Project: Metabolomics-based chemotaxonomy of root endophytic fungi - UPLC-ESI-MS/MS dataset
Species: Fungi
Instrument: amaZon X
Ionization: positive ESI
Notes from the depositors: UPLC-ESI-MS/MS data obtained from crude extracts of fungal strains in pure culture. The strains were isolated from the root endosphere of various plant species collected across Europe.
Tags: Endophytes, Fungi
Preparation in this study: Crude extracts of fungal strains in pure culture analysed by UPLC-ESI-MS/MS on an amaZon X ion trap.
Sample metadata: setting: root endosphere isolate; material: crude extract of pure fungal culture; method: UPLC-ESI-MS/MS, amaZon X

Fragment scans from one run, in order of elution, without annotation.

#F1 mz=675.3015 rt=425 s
BEGIN PEAKS
374.954: 61,
392.936: 14,
495.043: 16,
509.033: 27,
527.079: 37,
579.149: 45,
597.212: 37,
598.252: 16,
615.201: 100,
616.233: 31,
655.243: 46,
656.276: 31,
657.253: 42,
658.218: 17
END PEAKS

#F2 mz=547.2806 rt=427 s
BEGIN PEAKS
288.916: 33,
306.856: 31,
322.935: 31,
406.996: 70,
425.026: 26,
443.021: 28,
493.062: 36,
499.126: 44,
511.072: 100,
512.062: 23,
527.112: 42,
528.145: 42,
529.165: 81,
530.137: 44
END PEAKS

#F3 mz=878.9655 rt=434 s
BEGIN PEAKS
716.349: 100,
717.318: 38,
718.338: 10,
728.317: 6,
758.345: 70,
759.318: 28,
760.342: 7,
772.401: 4,
800.358: 40,
801.366: 21,
802.352: 5,
818.387: 3,
842.355: 4,
860.423: 9
END PEAKS

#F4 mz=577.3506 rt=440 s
BEGIN PEAKS
300.074: 44,
352.935: 64,
453.022: 25,
454.120: 20,
485.028: 22,
497.088: 17,
539.099: 38,
540.068: 18,
541.181: 18,
546.191: 22,
557.134: 100,
558.147: 37,
559.131: 43,
560.196: 18
END PEAKS

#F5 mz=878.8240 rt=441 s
BEGIN PEAKS
716.364: 100,
717.321: 37,
718.339: 6,
758.370: 71,
759.342: 29,
760.372: 6,
775.392: 9,
800.377: 46,
801.376: 17,
818.354: 9,
842.340: 6,
859.427: 6,
860.431: 15,
861.430: 11
END PEAKS

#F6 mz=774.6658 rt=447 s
BEGIN PEAKS
496.086: 3,
552.209: 3,
642.202: 2,
643.269: 2,
660.274: 3,
678.301: 3,
696.318: 12,
697.313: 7,
738.322: 4,
739.310: 3,
754.401: 2,
755.341: 3,
756.348: 100,
757.317: 34
END PEAKS

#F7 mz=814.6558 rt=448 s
BEGIN PEAKS
646.291: 23,
652.284: 34,
664.312: 40,
665.302: 20,
724.320: 100,
725.324: 36,
736.329: 51,
737.349: 19,
754.353: 91,
755.311: 32,
778.342: 71,
794.327: 25,
795.403: 21,
796.378: 33
END PEAKS

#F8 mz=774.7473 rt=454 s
BEGIN PEAKS
552.216: 2,
564.226: 4,
642.317: 3,
660.307: 5,
661.327: 3,
678.295: 3,
679.355: 2,
696.338: 18,
697.347: 7,
714.363: 8,
715.388: 3,
738.301: 4,
756.340: 100,
757.315: 25
END PEAKS

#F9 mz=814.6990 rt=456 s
BEGIN PEAKS
652.272: 11,
664.330: 9,
724.329: 4,
736.357: 25,
737.349: 10,
754.366: 31,
755.373: 13,
760.337: 14,
778.353: 100,
779.347: 9,
794.487: 7,
795.417: 5,
796.338: 19,
797.280: 5
END PEAKS

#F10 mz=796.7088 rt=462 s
BEGIN PEAKS
634.299: 5,
652.325: 19,
653.262: 4,
730.374: 10,
742.355: 3,
760.357: 16,
761.361: 4,
778.370: 100,
779.300: 22
END PEAKS

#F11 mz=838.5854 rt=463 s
BEGIN PEAKS
674.336: 23,
675.311: 8,
676.340: 5,
694.350: 19,
716.327: 11,
717.332: 6,
758.361: 9,
759.424: 5,
772.372: 22,
784.332: 4,
802.378: 19,
818.482: 4,
820.379: 100,
821.366: 7
END PEAKS

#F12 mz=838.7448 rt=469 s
BEGIN PEAKS
676.314: 3,
694.347: 12,
695.320: 3,
772.385: 9,
784.353: 3,
802.419: 15,
803.401: 4,
820.398: 100,
821.360: 17
END PEAKS

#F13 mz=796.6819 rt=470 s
BEGIN PEAKS
280.105: 8,
634.313: 3,
652.298: 16,
730.397: 6,
742.329: 5,
758.358: 3,
760.342: 16,
776.435: 78,
777.378: 24,
778.332: 100,
779.411: 5
END PEAKS

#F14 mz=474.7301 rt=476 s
BEGIN PEAKS
232.996: 5,
251.014: 2,
345.046: 2,
387.059: 100,
388.051: 29,
389.019: 4,
402.994: 2,
437.115: 9,
438.074: 3,
455.100: 100,
456.048: 29,
457.114: 4
END PEAKS

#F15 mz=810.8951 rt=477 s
BEGIN PEAKS
262.085: 36,
263.118: 6,
447.072: 7,
732.471: 25,
733.452: 12,
748.564: 7,
750.510: 24,
751.458: 15,
764.386: 8,
790.415: 17,
791.463: 46,
792.488: 100,
793.516: 43,
794.554: 5
END PEAKS

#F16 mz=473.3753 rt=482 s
BEGIN PEAKS
233.032: 8,
250.995: 3,
387.038: 40,
388.073: 8,
399.027: 3,
437.075: 13,
438.125: 5,
455.072: 100,
456.059: 22
END PEAKS

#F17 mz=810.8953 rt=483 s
BEGIN PEAKS
262.019: 91,
263.079: 17,
398.137: 13,
447.013: 10,
558.277: 11,
732.485: 59,
733.372: 14,
750.428: 86,
751.518: 31,
752.518: 18,
790.475: 20,
791.384: 31,
792.500: 100,
793.475: 56
END PEAKS

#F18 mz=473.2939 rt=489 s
BEGIN PEAKS
143.078: 2,
233.042: 2,
369.079: 5,
387.047: 100,
388.019: 22,
413.105: 2,
437.074: 8,
438.076: 4,
453.124: 2,
455.078: 71,
456.083: 16
END PEAKS

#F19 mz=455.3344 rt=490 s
BEGIN PEAKS
143.087: 10,
233.020: 33,
313.033: 10,
351.050: 7,
367.019: 27,
368.054: 7,
369.030: 8,
385.004: 16,
398.987: 8,
413.010: 22,
419.055: 13,
436.120: 10,
437.073: 100,
438.051: 23
END PEAKS

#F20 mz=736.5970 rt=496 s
BEGIN PEAKS
343.088: 5,
371.113: 6,
591.238: 16,
592.254: 8,
609.294: 61,
610.260: 17,
690.373: 62,
691.310: 24,
708.372: 100,
709.345: 36,
716.374: 4,
717.346: 4,
718.313: 77,
719.329: 24
END PEAKS

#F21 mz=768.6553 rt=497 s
BEGIN PEAKS
232.134: 9,
236.062: 9,
246.060: 13,
262.064: 50,
263.036: 10,
264.087: 16,
724.494: 7,
731.311: 10,
732.478: 30,
733.465: 13,
748.410: 50,
749.351: 46,
750.473: 100,
751.387: 49
END PEAKS

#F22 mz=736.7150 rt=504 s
BEGIN PEAKS
343.110: 11,
371.038: 5,
591.279: 15,
609.272: 34,
610.292: 15,
690.384: 83,
691.356: 39,
700.285: 4,
708.377: 100,
709.332: 34,
716.436: 4,
717.338: 6,
718.299: 54,
719.300: 13
END PEAKS

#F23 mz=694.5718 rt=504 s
BEGIN PEAKS
371.024: 4,
549.163: 6,
550.193: 5,
567.255: 46,
568.263: 12,
648.316: 45,
649.368: 14,
658.300: 16,
659.270: 5,
666.343: 100,
667.310: 32,
674.341: 6,
676.292: 39,
677.339: 13
END PEAKS

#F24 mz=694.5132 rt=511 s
BEGIN PEAKS
549.229: 12,
567.293: 28,
613.289: 11,
615.274: 9,
648.341: 59,
649.368: 14,
658.288: 24,
666.338: 80,
667.341: 15,
673.332: 61,
674.271: 63,
675.277: 75,
676.289: 100,
677.339: 23
END PEAKS

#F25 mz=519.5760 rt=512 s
BEGIN PEAKS
238.947: 10,
260.092: 11,
262.959: 17,
292.885: 8,
295.001: 10,
398.987: 25,
400.054: 8,
417.008: 33,
457.108: 15,
483.104: 18,
499.066: 30,
500.153: 14,
501.109: 100,
502.086: 25
END PEAKS

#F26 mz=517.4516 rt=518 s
BEGIN PEAKS
164.981: 6,
235.020: 48,
236.008: 3,
329.063: 5,
369.061: 30,
370.019: 7,
387.007: 47,
388.008: 12,
421.124: 5,
439.093: 59,
440.082: 12,
457.084: 100,
458.098: 21,
499.086: 3
END PEAKS

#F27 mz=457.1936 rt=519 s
BEGIN PEAKS
164.982: 5,
203.071: 3,
217.080: 3,
235.034: 28,
236.047: 4,
353.076: 2,
369.057: 7,
372.992: 4,
387.014: 100,
387.992: 22,
411.187: 6,
421.077: 4,
439.073: 30,
440.073: 7
END PEAKS

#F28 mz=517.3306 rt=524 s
BEGIN PEAKS
165.055: 5,
217.036: 5,
235.019: 51,
369.070: 29,
370.017: 9,
387.005: 48,
388.073: 8,
439.072: 63,
440.111: 12,
455.097: 8,
456.137: 6,
457.083: 100,
458.108: 15,
469.195: 9
END PEAKS

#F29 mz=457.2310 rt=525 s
BEGIN PEAKS
164.988: 10,
203.036: 11,
233.072: 11,
235.044: 55,
369.027: 19,
387.008: 100,
388.043: 19,
411.186: 37,
412.108: 6,
421.077: 9,
437.157: 21,
438.122: 9,
439.045: 56,
440.087: 11
END PEAKS

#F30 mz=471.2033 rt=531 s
BEGIN PEAKS
203.028: 7,
218.056: 7,
223.086: 8,
246.961: 18,
248.013: 7,
353.016: 15,
371.014: 10,
387.060: 33,
435.045: 21,
436.045: 8,
451.134: 51,
452.121: 15,
453.068: 100,
454.092: 16
END PEAKS

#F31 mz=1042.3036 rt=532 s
BEGIN PEAKS
405.117: 48,
553.167: 16,
780.465: 12,
791.362: 23,
1011.678: 80,
1012.630: 50,
1013.588: 13,
1019.561: 18,
1020.558: 21,
1021.633: 30,
1022.646: 38,
1023.621: 100,
1024.648: 87,
1025.649: 41
END PEAKS

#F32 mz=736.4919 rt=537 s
BEGIN PEAKS
232.097: 5,
343.072: 3,
591.289: 9,
609.265: 27,
610.239: 7,
675.407: 18,
676.434: 7,
690.357: 28,
691.378: 11,
700.296: 3,
708.350: 100,
709.311: 34,
718.347: 27,
719.324: 7
END PEAKS

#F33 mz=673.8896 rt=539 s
BEGIN PEAKS
437.061: 33,
449.041: 94,
450.106: 51,
450.929: 34,
453.026: 29,
455.184: 31,
612.294: 28,
635.209: 25,
637.236: 35,
653.223: 69,
654.314: 35,
655.317: 100,
656.283: 76,
657.161: 37
END PEAKS

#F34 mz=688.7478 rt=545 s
BEGIN PEAKS
218.104: 9,
324.168: 11,
352.112: 38,
353.118: 19,
355.145: 11,
422.176: 7,
437.170: 100,
438.160: 53,
439.145: 10,
450.151: 10,
653.287: 8,
668.356: 10,
670.439: 6,
671.269: 14
END PEAKS

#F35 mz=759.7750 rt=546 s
BEGIN PEAKS
369.993: 45,
525.096: 35,
613.220: 99,
643.281: 50,
644.307: 63,
645.280: 36,
659.261: 86,
686.385: 53,
698.283: 100,
699.297: 32,
739.410: 89,
740.381: 71,
741.358: 92,
742.388: 78
END PEAKS

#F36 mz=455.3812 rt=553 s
BEGIN PEAKS
176.996: 16,
205.035: 10,
217.089: 8,
233.001: 100,
234.004: 12,
235.066: 7,
310.987: 15,
363.040: 7,
381.000: 41,
399.043: 100,
399.968: 24,
419.047: 13,
437.030: 39,
438.028: 19
END PEAKS

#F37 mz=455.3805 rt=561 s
BEGIN PEAKS
189.022: 31,
205.087: 20,
207.063: 20,
223.047: 40,
231.019: 32,
232.995: 87,
235.013: 17,
380.992: 31,
399.050: 85,
400.000: 17,
413.080: 53,
419.082: 46,
437.086: 100,
438.058: 27
END PEAKS

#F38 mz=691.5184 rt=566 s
BEGIN PEAKS
366.894: 11,
432.929: 14,
437.224: 16,
438.206: 51,
439.178: 28,
450.951: 100,
451.967: 25,
461.124: 18,
466.995: 11,
637.260: 16,
647.314: 29,
655.218: 26,
671.406: 12,
673.254: 36
END PEAKS

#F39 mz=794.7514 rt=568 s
BEGIN PEAKS
246.117: 19,
525.203: 20,
734.461: 22,
735.401: 10,
742.515: 22,
743.461: 12,
759.408: 10,
760.465: 100,
761.454: 47,
762.464: 20,
774.464: 43,
775.438: 27,
776.457: 36,
777.398: 17
END PEAKS

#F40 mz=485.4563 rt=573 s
BEGIN PEAKS
143.048: 15,
206.957: 16,
343.019: 28,
381.038: 15,
397.030: 77,
398.035: 18,
411.018: 37,
415.024: 47,
429.020: 20,
435.019: 18,
449.020: 15,
453.102: 42,
467.100: 100,
468.095: 24
END PEAKS

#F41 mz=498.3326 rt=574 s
BEGIN PEAKS
246.025: 6,
273.983: 5,
275.041: 10,
275.893: 5,
276.948: 5,
291.892: 7,
367.022: 5,
437.068: 22,
438.087: 7,
462.069: 8,
463.064: 7,
479.063: 5,
480.157: 100,
481.123: 38
END PEAKS

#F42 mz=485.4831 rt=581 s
BEGIN PEAKS
218.062: 40,
234.061: 20,
244.957: 27,
262.984: 25,
395.041: 15,
397.037: 15,
414.057: 15,
415.067: 100,
416.006: 22,
449.145: 13,
453.088: 12,
466.135: 40,
467.084: 82,
468.120: 24
END PEAKS

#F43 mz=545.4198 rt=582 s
BEGIN PEAKS
467.078: 15,
468.086: 5,
485.120: 100,
486.120: 24
END PEAKS

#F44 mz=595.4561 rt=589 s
BEGIN PEAKS
262.092: 56,
263.089: 10,
280.091: 41,
336.925: 8,
354.942: 43,
355.983: 9,
372.922: 46,
467.010: 17,
503.076: 22,
511.101: 10,
559.166: 19,
576.344: 30,
577.161: 100,
578.178: 25
END PEAKS

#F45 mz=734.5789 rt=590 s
BEGIN PEAKS
246.090: 25,
264.085: 24,
450.950: 14,
495.036: 14,
655.295: 33,
656.255: 35,
688.499: 28,
698.306: 16,
706.280: 30,
707.408: 13,
714.355: 30,
715.343: 100,
716.347: 84,
717.339: 44
END PEAKS

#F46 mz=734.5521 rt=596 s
BEGIN PEAKS
495.222: 8,
513.166: 9,
673.340: 8,
674.335: 14,
688.477: 100,
689.481: 47,
690.500: 10,
698.300: 8,
699.335: 8,
706.348: 15,
714.379: 29,
715.336: 31,
716.379: 67,
717.375: 43
END PEAKS

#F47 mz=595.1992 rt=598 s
BEGIN PEAKS
262.059: 100,
263.004: 14,
278.048: 9,
280.082: 71,
281.096: 11,
354.952: 19,
372.900: 10,
503.054: 81,
560.195: 11,
563.147: 33,
575.245: 9,
576.241: 22,
577.161: 72,
578.153: 26
END PEAKS

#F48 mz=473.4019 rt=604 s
BEGIN PEAKS
178.960: 14,
189.041: 9,
205.071: 5,
223.048: 20,
224.042: 4,
248.948: 83,
249.966: 14,
366.998: 4,
385.034: 9,
386.089: 3,
402.998: 100,
403.981: 26,
437.044: 7,
455.047: 6
END PEAKS

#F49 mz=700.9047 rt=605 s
BEGIN PEAKS
321.047: 10,
417.060: 9,
436.129: 11,
449.150: 10,
463.043: 10,
479.041: 9,
481.129: 100,
482.095: 13,
617.254: 9,
670.428: 8,
681.297: 26,
682.307: 20,
683.322: 22,
684.396: 11
END PEAKS

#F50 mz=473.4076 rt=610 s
BEGIN PEAKS
178.934: 16,
189.056: 11,
205.103: 5,
223.037: 21,
248.985: 80,
249.965: 10,
366.962: 3,
385.048: 11,
386.112: 3,
403.003: 100,
404.012: 27,
437.050: 7,
455.085: 8,
456.067: 3
END PEAKS

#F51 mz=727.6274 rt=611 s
BEGIN PEAKS
287.041: 16,
331.015: 9,
374.987: 21,
463.096: 28,
464.098: 10,
479.026: 16,
507.137: 14,
601.231: 29,
641.282: 100,
642.295: 31,
655.330: 9,
696.467: 27,
697.465: 14,
707.350: 20
END PEAKS

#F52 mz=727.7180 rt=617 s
BEGIN PEAKS
218.085: 49,
244.113: 25,
246.073: 53,
265.054: 100,
266.043: 17,
422.152: 17,
466.162: 70,
508.171: 22,
510.217: 94,
511.209: 24,
641.344: 28,
706.359: 32,
707.363: 29,
709.258: 17
END PEAKS

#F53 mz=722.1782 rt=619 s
BEGIN PEAKS
218.091: 29,
455.143: 12,
483.140: 10,
661.310: 14,
683.349: 60,
684.340: 28,
685.345: 31,
686.344: 12,
695.458: 13,
701.352: 49,
702.409: 93,
703.362: 100,
704.365: 40,
705.349: 26
END PEAKS

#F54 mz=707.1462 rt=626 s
BEGIN PEAKS
218.084: 100,
290.125: 52,
302.987: 27,
389.057: 43,
449.080: 32,
465.064: 42,
483.043: 82,
634.326: 77,
635.282: 29,
644.414: 50,
671.304: 46,
687.334: 35,
688.414: 31,
689.342: 60
END PEAKS

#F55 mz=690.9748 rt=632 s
BEGIN PEAKS
382.912: 9,
449.068: 11,
451.023: 26,
467.103: 9,
469.043: 21,
589.222: 12,
605.260: 17,
607.221: 24,
653.326: 18,
655.287: 20,
671.357: 40,
672.421: 20,
673.269: 100,
674.325: 28
END PEAKS

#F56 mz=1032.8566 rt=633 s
BEGIN PEAKS
335.928: 5,
524.205: 6,
542.192: 90,
543.182: 7,
560.166: 59,
561.113: 5,
994.640: 7,
995.551: 5,
996.505: 16,
1011.695: 10,
1012.611: 41,
1013.603: 27,
1014.528: 100,
1015.508: 18
END PEAKS

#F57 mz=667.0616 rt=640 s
BEGIN PEAKS
284.105: 7,
285.129: 4,
286.017: 4,
308.050: 4,
387.037: 4,
420.120: 34,
421.133: 11,
422.202: 5,
430.104: 17,
432.110: 6,
448.139: 100,
449.131: 29,
450.152: 19,
648.410: 7
END PEAKS

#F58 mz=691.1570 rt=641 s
BEGIN PEAKS
398.004: 53,
437.166: 15,
451.074: 60,
452.050: 19,
466.058: 22,
467.011: 16,
469.027: 24,
604.286: 16,
605.346: 14,
655.328: 75,
671.347: 39,
672.407: 15,
673.344: 100,
674.323: 31
END PEAKS

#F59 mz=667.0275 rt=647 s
BEGIN PEAKS
236.012: 7,
284.085: 9,
336.119: 9,
420.113: 43,
432.136: 9,
448.126: 100,
449.150: 16,
450.083: 7,
638.433: 17,
646.449: 15,
647.416: 13,
648.272: 13,
649.316: 9,
664.455: 7
END PEAKS

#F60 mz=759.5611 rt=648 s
BEGIN PEAKS
491.109: 11,
493.080: 19,
511.122: 35,
519.052: 36,
520.074: 9,
525.124: 9,
631.216: 9,
695.312: 9,
713.348: 17,
714.369: 11,
723.352: 21,
731.325: 18,
741.336: 100,
742.374: 39
END PEAKS

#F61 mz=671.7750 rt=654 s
BEGIN PEAKS
232.114: 31,
408.192: 57,
409.223: 14,
493.276: 19,
598.477: 19,
599.512: 12,
623.487: 14,
625.530: 100,
626.480: 57,
627.443: 12,
643.512: 23,
644.481: 9,
653.458: 12,
654.448: 7
END PEAKS

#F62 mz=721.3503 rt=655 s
BEGIN PEAKS
481.127: 9,
659.324: 12,
661.341: 13,
667.378: 7,
671.307: 9,
675.333: 7,
683.362: 6,
685.359: 100,
686.391: 6,
700.416: 24,
701.353: 28,
702.351: 14,
703.360: 51,
704.368: 7
END PEAKS

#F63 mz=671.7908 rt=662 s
BEGIN PEAKS
232.114: 22,
408.145: 47,
422.200: 26,
449.141: 27,
450.128: 37,
598.502: 27,
625.459: 100,
626.427: 69,
639.414: 42,
651.391: 23,
652.430: 23,
653.326: 31,
654.365: 67,
669.440: 22
END PEAKS

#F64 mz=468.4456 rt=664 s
BEGIN PEAKS
202.977: 5,
218.063: 100,
219.040: 20,
220.095: 35,
234.037: 14,
244.061: 9,
262.059: 7,
276.008: 8,
291.034: 5,
422.122: 6,
438.132: 8,
449.126: 8,
450.138: 21,
451.138: 11
END PEAKS

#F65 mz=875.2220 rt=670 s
BEGIN PEAKS
284.087: 4,
349.126: 3,
367.103: 2,
420.152: 37,
421.158: 11,
446.194: 8,
447.248: 2,
448.150: 100,
449.125: 31,
450.151: 2
END PEAKS

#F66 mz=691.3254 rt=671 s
BEGIN PEAKS
264.064: 8,
437.172: 5,
438.174: 7,
439.071: 6,
451.069: 64,
452.068: 20,
465.060: 6,
467.051: 17,
531.164: 9,
655.314: 7,
671.343: 26,
672.463: 15,
673.352: 100,
674.332: 44
END PEAKS

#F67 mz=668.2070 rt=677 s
BEGIN PEAKS
191.128: 5,
201.047: 10,
201.989: 5,
219.062: 100,
219.989: 13,
446.137: 5,
448.156: 16,
622.337: 4,
636.461: 4,
638.404: 53,
639.389: 21,
640.474: 56,
641.504: 29,
650.390: 4
END PEAKS

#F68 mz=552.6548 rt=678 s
BEGIN PEAKS
265.115: 31,
278.044: 18,
282.133: 50,
292.041: 24,
296.093: 96,
300.177: 73,
301.125: 24,
318.148: 50,
328.208: 42,
468.127: 100,
469.165: 53,
532.310: 59,
533.292: 21,
534.441: 54
END PEAKS

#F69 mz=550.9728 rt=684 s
BEGIN PEAKS
250.060: 7,
292.021: 13,
293.066: 3,
484.304: 3,
486.320: 7,
487.303: 2,
496.296: 7,
497.320: 2,
514.334: 22,
515.299: 7,
522.360: 4,
532.357: 100,
533.332: 38,
534.383: 7
END PEAKS

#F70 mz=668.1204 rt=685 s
BEGIN PEAKS
219.030: 100,
420.099: 25,
448.107: 45,
449.114: 53,
450.168: 29,
464.190: 22,
552.363: 52,
595.370: 17,
636.461: 17,
638.521: 64,
639.395: 28,
640.381: 29,
648.305: 18,
666.481: 40
END PEAKS

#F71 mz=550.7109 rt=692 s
BEGIN PEAKS
250.070: 11,
260.067: 20,
292.079: 9,
294.018: 9,
486.279: 6,
496.352: 7,
497.258: 4,
506.326: 5,
514.382: 18,
515.297: 6,
530.324: 16,
531.365: 4,
532.321: 100,
533.310: 34
END PEAKS

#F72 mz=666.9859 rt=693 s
BEGIN PEAKS
219.049: 100,
420.110: 36,
434.112: 64,
446.131: 41,
448.131: 76,
449.112: 26,
450.227: 68,
451.179: 24,
552.232: 27,
638.458: 53,
639.407: 42,
640.439: 36,
646.396: 23,
649.282: 50
END PEAKS

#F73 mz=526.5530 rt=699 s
BEGIN PEAKS
187.085: 5,
203.089: 4,
215.959: 3,
220.068: 43,
221.194: 7,
246.101: 100,
247.083: 14,
264.055: 16,
307.120: 36,
308.110: 10,
350.127: 5,
359.012: 3,
444.499: 3,
481.149: 5
END PEAKS

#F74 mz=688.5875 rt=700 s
BEGIN PEAKS
380.082: 14,
426.002: 7,
437.126: 9,
462.086: 4,
464.135: 7,
465.067: 4,
602.344: 8,
604.303: 100,
605.286: 39,
606.313: 6,
668.372: 5,
669.389: 5,
670.339: 6,
671.353: 5
END PEAKS

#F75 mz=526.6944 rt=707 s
BEGIN PEAKS
220.046: 8,
246.094: 17,
250.058: 22,
259.124: 7,
260.095: 8,
262.120: 9,
288.055: 6,
292.006: 8,
307.122: 9,
309.118: 6,
496.292: 28,
497.276: 9,
508.294: 100,
509.251: 25
END PEAKS

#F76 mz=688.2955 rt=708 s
BEGIN PEAKS
218.095: 16,
380.088: 11,
462.098: 31,
463.131: 13,
464.107: 10,
586.319: 13,
602.353: 14,
603.305: 8,
604.369: 38,
605.339: 14,
606.229: 100,
658.397: 8,
668.356: 13,
669.386: 6
END PEAKS

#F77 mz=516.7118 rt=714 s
BEGIN PEAKS
145.026: 49,
146.990: 48,
175.977: 58,
217.996: 52,
232.083: 100,
260.037: 97,
262.078: 96,
265.114: 85,
291.070: 44,
440.146: 75,
455.099: 78,
471.145: 55,
498.334: 50,
499.097: 63
END PEAKS

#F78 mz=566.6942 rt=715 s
BEGIN PEAKS
266.074: 3,
292.020: 2,
308.027: 13,
309.042: 4,
310.088: 3,
328.154: 3,
512.302: 3,
530.304: 13,
531.262: 5,
548.353: 100,
549.326: 36
END PEAKS

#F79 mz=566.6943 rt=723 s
BEGIN PEAKS
260.084: 5,
262.101: 5,
292.030: 6,
307.985: 11,
310.034: 7,
423.076: 3,
504.147: 5,
528.243: 4,
530.282: 19,
531.324: 6,
546.381: 17,
547.351: 5,
548.301: 100,
549.297: 42
END PEAKS

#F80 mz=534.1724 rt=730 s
BEGIN PEAKS
189.049: 7,
204.027: 3,
234.090: 3,
247.988: 4,
260.070: 100,
261.085: 16,
265.217: 11,
276.015: 5,
310.143: 5,
378.230: 4,
467.228: 5,
484.243: 7,
502.294: 5,
514.268: 12
END PEAKS

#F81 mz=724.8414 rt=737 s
BEGIN PEAKS
218.068: 25,
234.079: 17,
260.065: 13,
397.147: 9,
484.207: 9,
640.338: 16,
660.371: 9,
678.450: 9,
688.355: 22,
689.383: 18,
704.384: 90,
705.307: 33,
706.422: 100,
707.399: 48
END PEAKS

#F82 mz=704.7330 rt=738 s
BEGIN PEAKS
218.085: 100,
260.020: 16,
272.134: 22,
288.076: 13,
290.095: 52,
415.028: 68,
416.076: 17,
481.122: 14,
632.268: 65,
633.306: 26,
684.371: 25,
685.355: 20,
686.306: 35,
687.345: 66
END PEAKS

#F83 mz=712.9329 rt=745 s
BEGIN PEAKS
218.089: 48,
223.022: 12,
272.914: 12,
477.130: 20,
495.114: 64,
496.102: 26,
656.356: 13,
667.509: 100,
668.490: 52,
669.487: 12,
682.561: 12,
692.413: 18,
693.322: 13,
694.378: 13
END PEAKS

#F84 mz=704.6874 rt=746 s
BEGIN PEAKS
218.081: 53,
300.053: 54,
415.004: 15,
481.096: 76,
482.124: 21,
483.115: 14,
600.307: 18,
602.314: 29,
618.294: 14,
683.453: 16,
684.376: 68,
685.367: 43,
686.391: 100,
687.357: 80
END PEAKS

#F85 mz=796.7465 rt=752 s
BEGIN PEAKS
445.047: 77,
456.039: 45,
470.108: 38,
498.144: 38,
542.188: 53,
577.134: 40,
626.298: 46,
685.348: 61,
686.324: 85,
687.378: 45,
749.404: 47,
777.417: 42,
778.455: 100,
779.457: 52
END PEAKS

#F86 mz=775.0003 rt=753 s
BEGIN PEAKS
514.212: 7,
515.187: 3,
519.169: 7,
537.154: 10,
538.194: 4,
720.483: 48,
721.435: 27,
738.440: 100,
739.390: 47,
754.497: 11,
755.495: 6,
756.406: 74,
756.972: 3,
757.375: 25
END PEAKS

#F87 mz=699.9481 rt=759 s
BEGIN PEAKS
450.200: 2,
452.217: 16,
453.178: 7,
480.207: 100,
481.205: 32
END PEAKS

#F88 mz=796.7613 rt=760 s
BEGIN PEAKS
263.029: 24,
445.072: 34,
456.036: 37,
499.171: 27,
542.155: 57,
575.172: 42,
577.182: 35,
584.246: 87,
585.199: 26,
626.243: 40,
685.334: 84,
686.344: 100,
687.361: 33,
778.450: 39
END PEAKS

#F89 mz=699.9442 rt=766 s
BEGIN PEAKS
450.218: 5,
451.223: 2,
452.232: 25,
453.190: 8,
480.232: 100,
481.151: 40,
672.450: 9,
682.362: 12
END PEAKS

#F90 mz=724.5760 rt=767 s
BEGIN PEAKS
234.091: 5,
397.089: 5,
398.113: 2,
437.123: 3,
455.112: 7,
473.123: 24,
474.094: 4,
505.156: 100,
506.151: 24,
704.425: 10,
705.333: 4,
706.417: 14,
707.423: 5,
722.407: 4
END PEAKS

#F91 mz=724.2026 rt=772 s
BEGIN PEAKS
397.121: 16,
455.118: 21,
473.153: 63,
474.104: 8,
477.153: 8,
488.164: 10,
503.141: 9,
505.162: 100,
506.158: 31,
676.422: 8,
704.391: 62,
705.391: 28,
706.408: 25,
722.398: 17
END PEAKS
